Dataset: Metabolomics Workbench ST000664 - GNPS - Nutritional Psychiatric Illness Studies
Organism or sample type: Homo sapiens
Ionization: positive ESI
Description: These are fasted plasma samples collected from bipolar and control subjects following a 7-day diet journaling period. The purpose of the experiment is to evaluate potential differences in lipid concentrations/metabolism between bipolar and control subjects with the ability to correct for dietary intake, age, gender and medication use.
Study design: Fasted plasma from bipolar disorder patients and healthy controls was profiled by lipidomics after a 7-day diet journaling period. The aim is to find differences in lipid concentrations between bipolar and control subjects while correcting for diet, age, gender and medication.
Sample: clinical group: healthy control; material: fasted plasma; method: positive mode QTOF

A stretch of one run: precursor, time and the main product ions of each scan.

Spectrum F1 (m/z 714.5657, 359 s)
tall [33-100%]: m/z 184.0728, 666.4827, 703.5721
medium [8-33%]: m/z 542.4872, 573.4923, 714.5601

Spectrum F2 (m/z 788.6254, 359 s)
tall [33-100%]: m/z 788.6241
medium [8-33%]: m/z 184.0733, 603.5344, 730.5344
short [0-8%]: m/z 647.5018, 780.5482

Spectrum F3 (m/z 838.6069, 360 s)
tall [33-100%]: m/z 780.5507
medium [8-33%]: m/z 184.0736, 838.6040

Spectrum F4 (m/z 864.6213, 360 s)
tall [33-100%]: m/z 806.5679
medium [8-33%]: m/z 184.0739, 864.6203

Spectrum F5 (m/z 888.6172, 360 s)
tall [33-100%]: m/z 830.5667
medium [8-33%]: m/z 184.0738, 888.6216

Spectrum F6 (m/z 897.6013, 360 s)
tall [33-100%]: m/z 703.5739
medium [8-33%]: m/z 184.0735, 897.6042

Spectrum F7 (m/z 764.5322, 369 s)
tall [33-100%]: m/z 623.5024, 706.5356, 764.5426
medium [8-33%]: m/z 184.0726
short [0-8%]: m/z 337.2753

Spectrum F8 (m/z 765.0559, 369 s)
tall [33-100%]: m/z 184.0713, 623.4989, 706.5326, 725.5579, 751.5732
medium [8-33%]: m/z 337.2771, 595.4627, 624.5067, 666.4830, 692.4960, 707.5233, 719.4554, 745.4570, 756.5510
short [0-8%]: m/z 542.4836, 706.5797, 707.5557, 726.5649

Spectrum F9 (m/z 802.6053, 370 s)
tall [33-100%]: m/z 619.4678, 743.4602, 744.5512
medium [8-33%]: m/z 184.0724
short [0-8%]: m/z 597.4847

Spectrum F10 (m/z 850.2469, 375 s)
tall [33-100%]: m/z 355.0706, 850.2491
medium [8-33%]: m/z 341.0173, 371.1017, 429.0892, 445.1205, 815.2129
short [0-8%]: m/z 223.0633, 267.0000, 281.0529, 297.0838, 299.0596, 389.1107, 503.1100, 519.1396, 577.1230, 792.5840, 806.5681

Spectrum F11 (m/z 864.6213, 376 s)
tall [33-100%]: m/z 806.5655
medium [8-33%]: m/z 184.0733, 864.6202

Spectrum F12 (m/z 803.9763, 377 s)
tall [33-100%]: m/z 184.0729, 782.5692, 783.5723
medium [8-33%]: m/z 745.5533, 784.5767
short [0-8%]: m/z 185.0766, 621.4875, 745.4848

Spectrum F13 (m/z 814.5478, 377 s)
tall [33-100%]: m/z 756.5525, 806.5662
medium [8-33%]: m/z 184.0736, 629.5456

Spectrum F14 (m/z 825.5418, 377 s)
tall [33-100%]: m/z 825.5452
medium [8-33%]: m/z 767.5726, 807.5765
short [0-8%]: m/z 184.0731, 478.3210, 478.3358, 550.3221, 550.3396, 623.5099, 642.5210, 697.4076, 712.2783, 740.5560, 767.6116, 806.5706, 806.5993, 808.5851, 809.5767

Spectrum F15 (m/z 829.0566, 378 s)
tall [33-100%]: m/z 645.4823, 769.4732
medium [8-33%]: m/z 184.0728, 623.5021, 646.4864, 770.4816, 770.5662, 829.0603
short [0-8%]: m/z 146.9819, 806.5732, 807.5703, 808.5750

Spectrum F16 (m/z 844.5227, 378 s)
tall [33-100%]: m/z 844.5156
medium [8-33%]: m/z 785.4482, 786.5890
short [0-8%]: m/z 184.0737, 627.5406, 647.4919, 786.5381, 792.5443

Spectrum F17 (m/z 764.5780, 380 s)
tall [33-100%]: m/z 579.5336, 623.5021
short [0-8%]: m/z 184.0734

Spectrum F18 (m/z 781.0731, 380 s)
tall [33-100%]: m/z 184.0733
medium [8-33%]: m/z 575.4993, 597.4854, 598.4907, 721.4730, 722.4808, 758.5670, 759.5699, 760.5720, 761.5787, 762.5814
short [0-8%]: m/z 146.9803, 185.0760, 579.5372, 623.5035

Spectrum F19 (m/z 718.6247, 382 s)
tall [33-100%]: m/z 184.0737
medium [8-33%]: m/z 185.0765
short [0-8%]: m/z 700.5814

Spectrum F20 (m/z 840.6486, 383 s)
tall [33-100%]: m/z 782.5690
medium [8-33%]: m/z 184.0739

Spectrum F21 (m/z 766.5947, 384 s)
tall [33-100%]: m/z 758.5699
medium [8-33%]: m/z 184.0738
short [0-8%]: m/z 625.5079

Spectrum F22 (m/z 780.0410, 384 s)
tall [33-100%]: m/z 184.0739, 758.5693, 759.5723, 760.5740
medium [8-33%]: m/z 185.0771, 597.4832, 721.4782
short [0-8%]: m/z 575.5066

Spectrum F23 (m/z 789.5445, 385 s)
tall [33-100%]: m/z 789.5420
medium [8-33%]: m/z 478.3260, 502.3324
short [0-8%]: m/z 184.0744, 186.0788, 419.2517, 479.3320, 490.2929, 503.3445, 526.3327, 599.4868, 604.5465, 649.4191, 661.4301, 761.5913, 772.5085, 782.5260, 782.5609

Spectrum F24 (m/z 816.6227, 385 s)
tall [33-100%]: m/z 758.5672
medium [8-33%]: m/z 184.0737, 816.6216

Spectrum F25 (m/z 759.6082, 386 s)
tall [33-100%]: m/z 184.0739, 185.0764
medium [8-33%]: m/z 125.0005, 757.1404
short [0-8%]: m/z 86.0981, 184.8509, 184.9638, 497.3441

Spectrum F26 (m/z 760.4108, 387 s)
tall [33-100%]: m/z 184.0736, 185.0765
medium [8-33%]: m/z 186.0781, 758.1324
short [0-8%]: m/z 125.0002

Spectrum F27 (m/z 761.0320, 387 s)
tall [33-100%]: m/z 184.0735
medium [8-33%]: m/z 185.0764, 186.0781
short [0-8%]: m/z 124.9999

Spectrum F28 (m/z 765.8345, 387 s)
tall [33-100%]: m/z 580.5374, 624.5063
medium [8-33%]: m/z 184.0724, 579.5363
short [0-8%]: m/z 623.4994, 758.5698

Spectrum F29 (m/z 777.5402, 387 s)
tall [33-100%]: m/z 777.5439
medium [8-33%]: m/z 478.3263, 502.3278
short [0-8%]: m/z 184.0730, 362.1743, 443.2548, 478.2597, 490.2965, 575.5010, 637.4252, 649.4241, 649.9270, 664.2699, 737.4412, 758.5714, 759.5760, 760.5751, 761.5779

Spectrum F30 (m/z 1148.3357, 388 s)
tall [33-100%]: m/z 758.5647, 780.5519
medium [8-33%]: m/z 1148.3394
short [0-8%]: m/z 184.0746, 721.4763, 759.5727, 781.5551

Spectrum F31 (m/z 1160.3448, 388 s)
tall [33-100%]: m/z 758.5713, 780.5497, 804.5534, 1160.3372
medium [8-33%]: m/z 184.0736, 721.4822, 781.5579, 782.5692
short [0-8%]: m/z 759.5698

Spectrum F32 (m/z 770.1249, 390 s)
tall [33-100%]: m/z 184.0731, 758.5659, 759.5673
medium [8-33%]: m/z 597.4841, 598.4858, 721.4752, 722.4799
short [0-8%]: m/z 760.5790

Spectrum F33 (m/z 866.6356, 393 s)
tall [33-100%]: m/z 808.5847
medium [8-33%]: m/z 184.0733, 866.6353

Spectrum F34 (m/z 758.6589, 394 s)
tall [33-100%]: m/z 184.0732
medium [8-33%]: m/z 125.0003, 496.3389, 756.1356
short [0-8%]: m/z 86.0979, 184.8500, 184.9631

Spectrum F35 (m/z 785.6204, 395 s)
tall [33-100%]: m/z 184.0730, 185.0759
medium [8-33%]: m/z 783.0634
short [0-8%]: m/z 124.9997

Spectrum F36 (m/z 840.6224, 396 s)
tall [33-100%]: m/z 782.5679
medium [8-33%]: m/z 184.0733, 840.6156
short [0-8%]: m/z 655.5652

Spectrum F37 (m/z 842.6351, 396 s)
tall [33-100%]: m/z 784.5826
medium [8-33%]: m/z 184.0734, 842.6365

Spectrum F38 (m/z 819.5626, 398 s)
tall [33-100%]: m/z 184.0728, 761.5757
medium [8-33%]: m/z 185.0777, 760.5761, 807.5704, 808.5818
short [0-8%]: m/z 636.5040, 760.4969, 771.4921, 784.5828, 785.5776, 786.6035, 806.5781

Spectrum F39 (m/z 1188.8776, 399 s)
tall [33-100%]: m/z 784.5843, 785.5865, 808.5828
medium [8-33%]: m/z 184.0735, 786.5912, 806.5641, 807.5795, 809.5867

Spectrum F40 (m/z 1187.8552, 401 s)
tall [33-100%]: m/z 784.5826, 785.5876, 806.5663, 1187.8566
medium [8-33%]: m/z 184.0736, 758.5656, 759.5723, 772.5869, 782.5719, 807.5703, 808.5823, 809.5898
short [0-8%]: m/z 766.5709, 773.5850, 783.5695, 786.5873, 831.5752

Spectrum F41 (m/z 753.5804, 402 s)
tall [33-100%]: m/z 753.5883
medium [8-33%]: m/z 570.5225, 694.5141
short [0-8%]: m/z 731.6036

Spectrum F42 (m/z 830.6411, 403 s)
tall [33-100%]: m/z 772.5857
medium [8-33%]: m/z 184.0735, 647.5005, 771.4918

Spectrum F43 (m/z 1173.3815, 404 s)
tall [33-100%]: m/z 731.6046, 753.5859, 758.5705, 780.5540, 784.5912, 785.5861, 806.5665, 808.5939
medium [8-33%]: m/z 184.0742, 742.5801, 743.5789, 754.5906, 766.5662, 781.5512, 782.5528, 786.5834, 807.5703, 830.5683

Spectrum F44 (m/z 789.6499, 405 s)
tall [33-100%]: m/z 731.6073
medium [8-33%]: m/z 184.0730, 730.4864
short [0-8%]: m/z 606.4960, 772.5881, 784.5767

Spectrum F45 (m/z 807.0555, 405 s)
tall [33-100%]: m/z 184.0730, 623.4996, 747.4920, 748.4991, 785.5850
medium [8-33%]: m/z 146.9824, 601.5179, 624.5029, 784.5824, 786.5876, 807.0617
short [0-8%]: m/z 185.0778, 602.5200

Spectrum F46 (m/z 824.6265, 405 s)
tall [33-100%]: m/z 766.5740, 824.6166
medium [8-33%]: m/z 184.0735

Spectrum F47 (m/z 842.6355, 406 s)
tall [33-100%]: m/z 784.5833
medium [8-33%]: m/z 184.0737, 842.6368

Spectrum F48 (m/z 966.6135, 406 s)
tall [33-100%]: m/z 772.5845
medium [8-33%]: m/z 184.0731, 966.6109

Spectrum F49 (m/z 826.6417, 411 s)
tall [33-100%]: m/z 768.5904
medium [8-33%]: m/z 184.0730, 826.6417

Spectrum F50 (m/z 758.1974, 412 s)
tall [33-100%]: m/z 184.0728

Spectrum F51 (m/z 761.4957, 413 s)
tall [33-100%]: m/z 184.0727, 185.0754
medium [8-33%]: m/z 124.9996, 759.1458

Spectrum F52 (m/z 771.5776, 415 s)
tall [33-100%]: m/z 184.0734, 760.5858
medium [8-33%]: m/z 185.0756, 599.5021, 723.4923
short [0-8%]: m/z 577.5194, 761.5834, 762.5967

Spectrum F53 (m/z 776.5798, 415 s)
tall [33-100%]: m/z 387.2891, 635.5389
medium [8-33%]: m/z 184.0727, 390.2757
short [0-8%]: m/z 510.2937, 718.5731, 760.5907, 761.5918, 762.5946

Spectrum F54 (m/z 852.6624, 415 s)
tall [33-100%]: m/z 794.6049
medium [8-33%]: m/z 184.0728, 852.6550

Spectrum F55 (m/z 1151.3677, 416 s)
tall [33-100%]: m/z 760.5800, 782.5614, 1151.3630
medium [8-33%]: m/z 761.5837, 783.5687
short [0-8%]: m/z 184.0738, 723.4925

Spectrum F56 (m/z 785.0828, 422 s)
tall [33-100%]: m/z 184.0734
medium [8-33%]: m/z 760.5839, 761.5842, 782.5612, 783.5688
short [0-8%]: m/z 185.0770

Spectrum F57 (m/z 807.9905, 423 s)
tall [33-100%]: m/z 184.0733, 786.5994, 787.6033, 788.6041
short [0-8%]: m/z 185.0764, 625.5146, 749.5042

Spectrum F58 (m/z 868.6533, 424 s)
tall [33-100%]: m/z 810.5979
medium [8-33%]: m/z 184.0730, 868.6511

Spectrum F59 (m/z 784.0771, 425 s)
tall [33-100%]: m/z 184.0733
short [0-8%]: m/z 185.0753, 761.5891, 762.5933

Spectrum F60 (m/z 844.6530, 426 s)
tall [33-100%]: m/z 786.5986
medium [8-33%]: m/z 184.0737, 844.6517
